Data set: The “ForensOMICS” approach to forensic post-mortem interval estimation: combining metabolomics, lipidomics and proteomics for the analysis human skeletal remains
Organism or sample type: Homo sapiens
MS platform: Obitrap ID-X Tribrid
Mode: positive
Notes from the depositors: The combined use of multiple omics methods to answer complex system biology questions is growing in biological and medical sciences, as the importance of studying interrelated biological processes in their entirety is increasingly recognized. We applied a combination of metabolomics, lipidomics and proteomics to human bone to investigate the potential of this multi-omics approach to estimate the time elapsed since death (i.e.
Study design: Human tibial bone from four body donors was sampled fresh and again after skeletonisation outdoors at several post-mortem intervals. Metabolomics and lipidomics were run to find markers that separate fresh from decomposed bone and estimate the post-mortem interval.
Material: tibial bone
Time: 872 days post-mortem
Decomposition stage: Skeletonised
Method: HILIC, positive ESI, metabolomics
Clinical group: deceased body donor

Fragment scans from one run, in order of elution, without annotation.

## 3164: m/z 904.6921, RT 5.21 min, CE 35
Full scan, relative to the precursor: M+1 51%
strong: 133.0852; 140.1492; 162.0232; 215.1059; 339.0411; 397.4899; 489.7251; 506.2130; 615.9106; 888.6711.

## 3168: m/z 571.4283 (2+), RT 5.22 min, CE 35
medium: 254.2991; 330.3035; 452.9871; 658.9996. strong: 133.0854; 173.4559; 173.4653; 177.1114; 221.1376; 563.4162.

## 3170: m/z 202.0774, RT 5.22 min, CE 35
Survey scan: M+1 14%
weak: 120.1555; 189.7749. strong: 202.0771.

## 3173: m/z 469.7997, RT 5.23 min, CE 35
strong: 81.0949; 87.0436; 89.0593; 105.0694; 130.0780; 185.2340; 188.0189; 198.8424; 268.2451; 466.9437.

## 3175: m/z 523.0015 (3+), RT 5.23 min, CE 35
medium: 177.1116; 191.5627; 221.1384; 236.8183; 281.1246; 383.8546; 529.7609; 1361.5829. strong: 133.0855; 173.4589.

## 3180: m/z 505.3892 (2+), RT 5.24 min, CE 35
strong: 133.0855; 173.4635; 177.1116; 183.9147; 197.1497; 199.1248; 210.8153; 221.1380; 227.4460; 777.5988.

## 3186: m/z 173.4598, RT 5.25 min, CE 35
strong: 51.0581; 61.9095; 80.0960; 110.0959; 138.0908; 139.9077; 144.1867; 155.1174; 156.1015.

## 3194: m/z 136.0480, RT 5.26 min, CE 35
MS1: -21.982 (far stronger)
medium: 91.0396; 120.1091. strong: 62.9612; 132.1203; 136.0500.

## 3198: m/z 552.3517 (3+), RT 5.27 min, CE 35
strong: 147.3465; 147.3551; 147.3648; 147.3735; 173.4590; 177.1118; 474.6049; 519.2648; 535.4557; 608.4171.

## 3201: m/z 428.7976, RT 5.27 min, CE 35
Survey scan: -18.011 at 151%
medium: 69.4643; 70.7850; 187.4955; 210.5129; 250.4631; 256.5450; 329.1683; 357.8930. strong: 173.4569; 173.4656.

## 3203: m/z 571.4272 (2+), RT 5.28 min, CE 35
medium: 141.2954; 162.9064; 172.5483; 207.4606; 238.4691; 261.7491; 274.8216; 543.1851. strong: 133.0855; 173.4585.

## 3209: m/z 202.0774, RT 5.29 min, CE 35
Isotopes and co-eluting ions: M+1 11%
weak: 88.9482; 95.0858; 102.0911; 126.0420. strong: 202.0772.

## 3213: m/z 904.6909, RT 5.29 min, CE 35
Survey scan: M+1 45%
strong: 221.1384; 426.8665; 444.2859; 486.2672; 602.6169; 633.3835; 699.8007; 751.7874; 755.3514; 775.9382.

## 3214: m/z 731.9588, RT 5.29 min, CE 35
medium: 87.0441; 177.1123; 190.0166; 259.0912. strong: 89.0600; 133.0865; 292.8091; 304.9842.

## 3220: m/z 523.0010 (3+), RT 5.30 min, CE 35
medium: 153.7896; 177.1121; 221.1380; 372.9824; 632.1821; 1017.3906; 1137.3241; 1501.7286. strong: 133.0854; 173.4609.

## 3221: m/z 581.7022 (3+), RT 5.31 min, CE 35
medium: 146.8305; 241.2258; 243.1517; 266.6166; 1030.4194; 1181.2587. strong: 173.4569; 173.4660; 221.1378; 537.5322.

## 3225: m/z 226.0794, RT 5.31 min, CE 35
strong: 74.8905; 125.1614; 220.9315; 226.0786.

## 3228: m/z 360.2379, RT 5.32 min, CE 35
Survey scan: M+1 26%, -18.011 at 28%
strong: 98.6193; 147.3346; 147.3443; 147.3528; 147.3631; 147.3723; 147.3808; 153.4071; 173.4603; 345.2006.

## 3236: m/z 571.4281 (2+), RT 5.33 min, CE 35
medium: 173.4481; 173.4728; 535.7672; 594.3857; 910.7806. strong: 133.0854; 173.4604; 177.1116; 221.1374; 563.4130.

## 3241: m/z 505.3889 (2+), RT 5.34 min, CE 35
medium: 117.0901; 193.8300; 193.8887; 221.1374; 266.8840; 633.1843. strong: 133.0853; 173.4582; 177.1114; 362.2219.

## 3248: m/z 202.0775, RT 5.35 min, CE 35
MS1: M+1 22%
weak: 102.0910; 120.1113; 129.9585; 143.1578; 158.9587; 181.1416. strong: 202.0771.

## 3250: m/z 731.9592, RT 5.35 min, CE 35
medium: 97.0833; 120.1509; 169.1748; 301.0716; 390.0738; 403.9096. strong: 87.0441; 89.0599; 133.0864; 177.1124.

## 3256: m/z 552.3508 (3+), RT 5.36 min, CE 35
strong: 147.3529; 147.3624; 147.3714; 173.4584; 177.1114; 221.1376; 500.5179; 533.8298; 535.4568; 1243.5758.

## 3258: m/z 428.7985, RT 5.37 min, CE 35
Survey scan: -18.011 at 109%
strong: 69.8817; 118.2892; 136.3817; 139.4255; 173.4607; 183.0857; 218.3007; 293.5777; 393.2819.

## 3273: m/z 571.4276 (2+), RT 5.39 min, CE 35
medium: 117.1100; 160.6754; 181.1128; 188.0704. strong: 133.0854; 134.0888; 173.4633; 177.1115; 198.9218; 635.3824.

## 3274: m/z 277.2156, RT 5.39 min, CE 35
strong: 62.9711; 106.9499; 133.0489; 157.0490; 181.0505; 258.8947.

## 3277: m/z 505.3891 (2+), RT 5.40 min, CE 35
medium: 212.0785; 320.9388; 375.3188; 652.4067; 787.0717; 972.4006. strong: 133.0854; 173.4623; 177.1117; 221.1379.

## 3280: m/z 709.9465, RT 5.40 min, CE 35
medium: 163.9131; 355.1789; 511.0891; 534.6671; 579.9138. strong: 87.0441; 89.0600; 133.0864; 538.8933; 586.5634.

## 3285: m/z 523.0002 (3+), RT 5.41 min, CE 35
medium: 268.5179. strong: 133.0854; 173.4545; 173.4639; 177.1113; 177.1201; 199.1245; 735.9364; 806.6003; 913.5605.

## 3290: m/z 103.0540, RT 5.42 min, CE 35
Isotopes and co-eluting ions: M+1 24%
medium: 54.9797. strong: 86.0597; 95.0488; 103.0538.

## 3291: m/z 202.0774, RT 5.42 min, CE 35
weak: 75.1054; 86.0595; 102.0909. strong: 202.0771.

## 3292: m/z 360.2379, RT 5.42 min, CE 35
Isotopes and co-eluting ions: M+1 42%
medium: 64.0723; 72.0851; 91.0541; 110.1290; 197.0052; 286.9283. strong: 174.1121; 184.1326; 202.1431; 360.2377.

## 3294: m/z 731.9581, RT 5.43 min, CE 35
medium: 288.1901; 301.3691; 345.1216; 391.0478. strong: 87.0442; 89.0599; 133.0864; 177.1122.

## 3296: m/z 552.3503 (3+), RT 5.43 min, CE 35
medium: 205.0432; 401.5533. strong: 173.4555; 173.4651; 177.1114; 283.1743; 307.8414; 367.2588; 535.4563; 1642.0754.

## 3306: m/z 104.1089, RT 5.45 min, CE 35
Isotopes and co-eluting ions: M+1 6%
weak: 59.0727. medium: 58.0649. strong: 60.0805; 104.1066.

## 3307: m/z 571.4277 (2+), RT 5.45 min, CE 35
medium: 375.9279; 1078.0409; 1104.6729. strong: 133.0854; 173.4545; 173.4641; 177.1118; 221.1379; 341.3372; 563.4165.

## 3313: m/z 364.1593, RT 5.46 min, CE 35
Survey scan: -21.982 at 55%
weak: 224.9759; 276.7975; 305.1393. medium: 89.0593; 98.9928; 132.0656; 307.0651. strong: 364.1588.

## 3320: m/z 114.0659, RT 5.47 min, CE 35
medium: 63.0030. strong: 114.0657.

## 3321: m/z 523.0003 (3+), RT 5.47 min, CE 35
strong: 133.0854; 147.3452; 147.3539; 147.3628; 173.4605; 177.1119; 199.1240; 221.1378; 828.5018; 1165.2246.

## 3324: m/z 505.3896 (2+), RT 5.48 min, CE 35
medium: 240.8917; 892.2537. strong: 133.0853; 173.4566; 173.4655; 177.1116; 199.1246; 221.1373; 362.2214; 547.3311.

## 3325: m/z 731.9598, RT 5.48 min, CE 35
medium: 154.1527; 175.7973; 286.1429; 315.1128; 613.0817; 712.1131. strong: 87.0443; 89.0599; 133.0864; 177.1126.

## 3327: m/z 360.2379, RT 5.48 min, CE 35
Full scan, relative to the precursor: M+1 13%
medium: 63.0554; 174.1120; 355.7231. strong: 79.1057; 88.0753; 156.1014; 184.1329; 202.1431; 360.2379.

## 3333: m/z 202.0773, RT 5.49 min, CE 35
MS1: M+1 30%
weak: 53.9359; 54.0564; 70.8987; 82.9423; 129.8610; 154.9614. strong: 202.0773.

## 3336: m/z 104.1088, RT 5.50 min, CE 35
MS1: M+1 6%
weak: 59.0727. medium: 58.0649. strong: 60.0805; 104.1066.

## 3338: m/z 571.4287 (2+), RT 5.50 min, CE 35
medium: 199.1245; 426.2876; 1066.3635; 1112.0663. strong: 133.0854; 173.4607; 177.1115; 221.1380; 437.2752; 563.4146.

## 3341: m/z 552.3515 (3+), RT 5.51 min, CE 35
strong: 173.4572; 177.1120; 221.1380; 313.2744; 449.4295; 535.4564; 678.3932; 893.4844; 1244.3293; 1413.0486.

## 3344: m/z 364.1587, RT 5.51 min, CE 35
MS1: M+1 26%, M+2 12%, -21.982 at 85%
weak: 107.0825; 147.1416; 151.0963; 315.7396; 319.1372. medium: 208.1052. strong: 364.1589.

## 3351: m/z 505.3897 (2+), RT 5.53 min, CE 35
medium: 199.1248; 221.1378; 352.8146; 998.9860. strong: 133.0855; 173.4543; 173.4639; 177.1118; 362.2219; 362.7247.

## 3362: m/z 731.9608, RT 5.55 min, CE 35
medium: 124.9953; 165.0845; 177.1129; 407.7258; 492.1093; 604.2722; 674.8782. strong: 87.0442; 89.0599; 133.0865.

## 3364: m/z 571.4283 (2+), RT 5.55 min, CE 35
medium: 221.1377; 308.3824; 355.9090; 373.9476; 375.9045; 678.3344. strong: 133.0854; 173.4557; 173.4653; 177.1115.

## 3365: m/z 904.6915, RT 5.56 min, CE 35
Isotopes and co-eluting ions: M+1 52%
strong: 133.0853; 177.1118; 306.2410; 355.0712; 659.2583; 674.2358; 697.3800; 718.7619; 858.8973; 888.6727.

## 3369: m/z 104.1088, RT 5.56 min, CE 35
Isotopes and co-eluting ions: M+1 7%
weak: 59.0727. medium: 58.0649. strong: 60.0805; 104.1066.

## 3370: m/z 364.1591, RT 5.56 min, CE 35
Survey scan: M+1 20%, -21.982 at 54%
medium: 132.0654; 240.7303; 240.9968; 297.7423; 301.7507. strong: 364.1594.

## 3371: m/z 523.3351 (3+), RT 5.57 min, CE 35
strong: 133.0854; 173.4584; 177.1118; 221.1376; 239.1437; 330.8457; 613.8478; 690.5104; 807.3148; 864.5139.

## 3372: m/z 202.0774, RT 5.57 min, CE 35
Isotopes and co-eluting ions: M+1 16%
weak: 53.9421; 87.1142; 97.8561; 120.0965; 132.0115; 164.0855. strong: 202.0771.

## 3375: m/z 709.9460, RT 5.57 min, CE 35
medium: 221.1389; 344.8756; 495.2695; 552.3291; 570.8892. strong: 87.0441; 89.0600; 133.0865; 177.1128; 664.4631.

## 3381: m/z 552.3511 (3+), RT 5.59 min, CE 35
strong: 152.2958; 173.4619; 177.1113; 280.8815; 535.4556; 555.0930; 562.9252; 1325.3784; 1410.0402; 1448.8005.

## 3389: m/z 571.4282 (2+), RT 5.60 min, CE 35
medium: 199.6268; 221.1375; 235.0029; 506.1804; 1055.4830. strong: 133.0854; 173.4571; 177.1115; 391.8460; 696.4392.

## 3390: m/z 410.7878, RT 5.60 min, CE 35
medium: 66.6791; 72.2340; 85.6449; 96.0231; 108.4360; 128.0341; 128.4435; 181.8450; 284.5740. strong: 173.4595.

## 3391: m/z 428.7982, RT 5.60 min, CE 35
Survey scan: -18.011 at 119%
strong: 71.0851; 109.9475; 259.0650; 338.8842.

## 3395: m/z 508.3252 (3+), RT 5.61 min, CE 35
medium: 199.1248; 749.1661; 1030.5029; 1065.3708; 1251.9141; 1414.8508. strong: 133.0855; 173.4591; 177.1115; 491.4298.

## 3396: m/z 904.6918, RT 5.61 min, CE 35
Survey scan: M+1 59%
strong: 133.0853; 174.1021; 212.8498; 327.9184; 351.3219; 356.1909; 591.1642; 595.5395; 612.1832; 628.4341.

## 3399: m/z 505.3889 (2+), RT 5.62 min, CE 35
medium: 155.0982; 221.1389; 362.2209; 591.3575; 825.1540; 826.1321. strong: 133.0854; 173.4577; 173.4668; 177.1115.

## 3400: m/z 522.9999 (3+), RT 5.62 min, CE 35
medium: 221.1373; 236.0994; 335.5437; 396.0909; 734.3032; 1022.2514; 1077.2388. strong: 133.0854; 173.4581; 177.1116.

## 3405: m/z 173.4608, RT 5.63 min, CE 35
strong: 57.0696; 76.9256; 82.0248; 100.9391; 107.8637; 136.9475; 158.1975.

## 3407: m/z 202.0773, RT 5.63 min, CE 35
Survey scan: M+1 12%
weak: 115.0703; 118.8984; 121.0988; 156.1907; 167.0161; 189.7742. strong: 202.0771.

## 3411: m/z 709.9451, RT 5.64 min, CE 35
medium: 177.1125; 221.1392; 300.0069; 495.2686; 552.3362; 608.3959; 664.4648. strong: 87.0441; 89.0599; 133.0864.

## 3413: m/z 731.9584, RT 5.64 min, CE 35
medium: 87.0441; 208.9492; 221.1388; 323.0586; 587.6519. strong: 89.0600; 133.0864; 177.1128.

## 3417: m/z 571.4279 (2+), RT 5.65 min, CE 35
medium: 173.4641; 199.8691; 406.5734; 586.2321; 725.3621; 771.6406. strong: 133.0855; 173.4567; 177.1115; 221.1391.

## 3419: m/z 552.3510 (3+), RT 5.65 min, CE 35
strong: 147.3493; 147.3584; 147.3666; 147.3753; 173.4618; 177.1117; 199.1247; 535.4561; 1361.8933; 1594.2896.

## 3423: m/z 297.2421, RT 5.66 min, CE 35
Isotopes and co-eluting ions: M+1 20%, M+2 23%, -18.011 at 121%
strong: 70.0648; 81.0696; 141.8506; 155.0186; 181.9385; 183.1369; 213.9435.

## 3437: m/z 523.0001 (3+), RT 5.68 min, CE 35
medium: 177.1112; 231.6280; 664.7495; 722.8494; 844.8627; 978.7198; 1306.3187. strong: 133.0853; 173.4559; 173.4654.

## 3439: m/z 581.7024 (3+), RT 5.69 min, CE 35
strong: 173.4545; 173.4639; 177.1119; 282.2784; 466.2855; 860.7297; 1130.0925; 1436.6394; 1513.5831; 1606.9376.

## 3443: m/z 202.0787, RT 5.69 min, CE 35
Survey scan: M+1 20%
weak: 84.8928; 102.9300; 152.9900. strong: 202.0771.

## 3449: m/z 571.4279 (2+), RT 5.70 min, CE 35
medium: 224.2864; 322.7271; 592.3619; 814.2735; 1077.1656. strong: 133.0854; 173.4541; 173.4637; 177.1115; 563.4135.

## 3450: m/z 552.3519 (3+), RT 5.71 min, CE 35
medium: 283.1747; 336.7406; 658.1386. strong: 173.4593; 221.1386; 247.3546; 535.4557; 542.6083; 785.1713; 1248.6328.

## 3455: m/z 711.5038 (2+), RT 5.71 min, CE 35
medium: 133.0853; 197.6931; 221.1375; 223.7539; 259.4597; 379.4140; 711.5002; 789.3748; 1315.2236. strong: 173.4585.

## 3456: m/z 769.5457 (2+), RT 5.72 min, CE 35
strong: 133.0856; 173.4544; 173.4639; 384.2182; 398.9090; 443.9935; 478.3886; 1048.6698; 1207.0787; 1259.5757.

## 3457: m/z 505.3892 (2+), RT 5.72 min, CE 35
medium: 221.1384; 248.6657; 306.8188; 339.8054; 362.2213; 503.3061; 635.3818. strong: 133.0854; 173.4586; 177.1120.

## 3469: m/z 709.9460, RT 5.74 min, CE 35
strong: 87.0443; 89.0600; 133.0865; 136.8338; 177.1124; 203.2201; 241.9663; 496.2738; 608.4001; 664.4589.

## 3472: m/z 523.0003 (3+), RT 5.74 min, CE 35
strong: 133.0855; 173.4600; 177.1120; 198.2202; 221.4564; 342.4685; 519.1392; 563.6890; 656.3312; 696.2571.

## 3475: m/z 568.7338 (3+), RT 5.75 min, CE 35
medium: 149.8221; 197.2128; 238.0127; 267.2851; 327.1998; 551.4511; 624.3644. strong: 173.4558; 173.4653; 177.1118.

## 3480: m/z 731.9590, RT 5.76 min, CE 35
medium: 87.0442; 98.0315; 179.1151; 192.9193; 382.3073; 537.4004; 648.6768; 670.0722. strong: 89.0600; 133.0864.

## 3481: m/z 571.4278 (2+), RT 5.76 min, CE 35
medium: 230.1530; 283.1740; 313.6271; 506.1916; 521.2864; 667.9810; 697.4363. strong: 133.0854; 173.4573; 177.1117.

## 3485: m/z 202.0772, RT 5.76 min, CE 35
weak: 56.8932; 120.1495; 153.1540. medium: 102.0909. strong: 202.0771.

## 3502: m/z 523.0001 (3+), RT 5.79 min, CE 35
medium: 221.1378; 292.7750; 405.5793; 565.8044; 682.1544; 810.4991; 1266.4606. strong: 133.0853; 173.4579; 177.1120.

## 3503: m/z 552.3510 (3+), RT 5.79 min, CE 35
strong: 147.3494; 147.3579; 147.3669; 147.3752; 177.1115; 243.1507; 283.1727; 288.0534; 350.5606; 535.4562.

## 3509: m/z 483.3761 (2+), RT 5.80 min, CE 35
strong: 133.0854; 147.3415; 147.3513; 147.3612; 173.4611; 281.8493; 283.1743; 331.7988; 340.2090; 349.8105.

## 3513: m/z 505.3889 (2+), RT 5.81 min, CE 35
medium: 118.8942; 179.0096; 221.1377; 279.0690; 362.7259; 983.9863. strong: 133.0853; 173.4600; 177.1113; 362.2230.

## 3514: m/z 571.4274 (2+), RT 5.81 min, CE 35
medium: 226.4479; 340.3402; 415.7739; 563.4194; 728.3394; 819.5465; 854.1052; 907.2499. strong: 133.0853; 173.4605.

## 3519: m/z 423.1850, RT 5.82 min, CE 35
medium: 133.0855; 141.0489; 141.9715; 226.0918. strong: 89.0594; 239.0632; 352.1473; 423.1850.

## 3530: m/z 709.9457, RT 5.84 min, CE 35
medium: 83.0616; 296.1628; 343.7944; 473.2205; 584.8724; 664.4587. strong: 87.0441; 89.0600; 133.0865; 177.1130.

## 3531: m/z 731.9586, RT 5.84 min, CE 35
medium: 193.0186; 202.9194; 229.0107; 247.1911; 276.9659; 371.0512; 464.8655. strong: 89.0600; 133.0865; 177.1127.

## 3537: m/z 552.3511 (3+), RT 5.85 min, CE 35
strong: 173.4616; 177.1117; 301.6196; 485.0433; 535.4551; 597.7439; 738.3313; 800.0999; 1025.3080; 1471.1282.

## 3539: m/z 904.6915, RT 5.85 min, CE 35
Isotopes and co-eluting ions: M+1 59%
strong: 107.0014; 133.0852; 137.1374; 137.9234; 253.8170; 257.7629; 412.4189; 573.1233; 728.4554; 749.4249.

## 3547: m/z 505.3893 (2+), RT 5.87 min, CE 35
medium: 177.1115; 221.1376; 313.0266; 362.2206; 443.1163; 826.4528; 879.6262. strong: 133.0854; 173.4567; 173.4663.

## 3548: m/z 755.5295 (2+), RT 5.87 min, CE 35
medium: 411.3043; 564.2980; 608.5753; 637.1567; 791.2585; 874.7251; 1453.9564. strong: 133.0855; 173.4537; 173.4639.

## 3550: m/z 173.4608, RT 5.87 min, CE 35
medium: 70.0649; 107.8717. strong: 86.0961.

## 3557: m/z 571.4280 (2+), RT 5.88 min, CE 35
strong: 133.0855; 147.3541; 147.3633; 147.3741; 173.4598; 177.1115; 378.8665; 416.2596; 607.7217; 628.7487.

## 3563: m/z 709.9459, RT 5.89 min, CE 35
medium: 221.1393; 272.9061; 349.7406; 389.4701; 489.1035. strong: 87.0444; 89.0600; 133.0864; 177.1128.
